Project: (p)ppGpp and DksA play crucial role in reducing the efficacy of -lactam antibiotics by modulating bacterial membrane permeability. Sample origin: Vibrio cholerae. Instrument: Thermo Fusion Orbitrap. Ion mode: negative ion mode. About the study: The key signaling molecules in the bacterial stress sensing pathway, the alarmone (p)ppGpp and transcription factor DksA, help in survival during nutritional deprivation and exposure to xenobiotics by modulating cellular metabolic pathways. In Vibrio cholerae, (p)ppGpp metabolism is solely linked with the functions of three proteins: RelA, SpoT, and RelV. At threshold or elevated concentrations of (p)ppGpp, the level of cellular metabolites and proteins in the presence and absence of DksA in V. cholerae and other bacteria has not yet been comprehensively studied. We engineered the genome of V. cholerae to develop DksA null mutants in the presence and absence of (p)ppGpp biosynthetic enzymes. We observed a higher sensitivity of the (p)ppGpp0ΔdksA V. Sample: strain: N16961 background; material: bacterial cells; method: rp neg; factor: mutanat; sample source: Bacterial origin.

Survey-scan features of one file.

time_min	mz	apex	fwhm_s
2.88	195.8552	3.9e3	42
2.88	156.0301	3.2e3	18
2.88	212.8846	3.2e3	34
2.91	144.9432	5.7e3	150
2.91	393.8496	5.3e3	9
2.91	313.9380	4.6e3	28
2.91	355.9951	3.8e3	9
2.91	104.9283	3.4e3	48
2.91	187.8888	2.9e3	27
2.94	201.0380	9.3e3	9
2.94	91.2349	8.2e3	14
2.94	90.7731	7.4e3	14
2.94	325.0655	6.5e3	12
2.94	217.8501	4.8e3	55
2.94	177.8447	3.9e3	11
2.94	181.9471	3.4e3	37
2.94	303.8964	3.3e3	32
2.94	85.0293	3.2e3	28
2.94	112.0038	2.9e3	19
2.97	103.0399	2.6e4	16
2.97	162.9823	1.7e4	11
2.97	279.0600	1.4e4	14
2.97	159.9818	3.3e3	18
2.97	126.0195	2.6e3	25
3.00	201.0405	1.2e4	11
3.00	143.0348	9.2e3	48
3.00	118.9924	8.9e3	14
3.00	289.1043	7.5e3	19
3.00	263.8895	7.4e3	12
3.00	281.9501	7.0e3	12
3.00	217.8839	6.9e3	7
3.00	205.0353	6.2e3	9
3.00	284.8383	5.0e3	58
3.00	395.9088	4.9e3	46
3.00	357.8730	4.8e3	117
3.00	360.8575	3.1e3	19
3.00	469.9133	3.1e3	21
3.03	633.1272	2.8e4	25
3.03	252.9969	1.4e4	9
3.03	261.8925	1.1e4	9
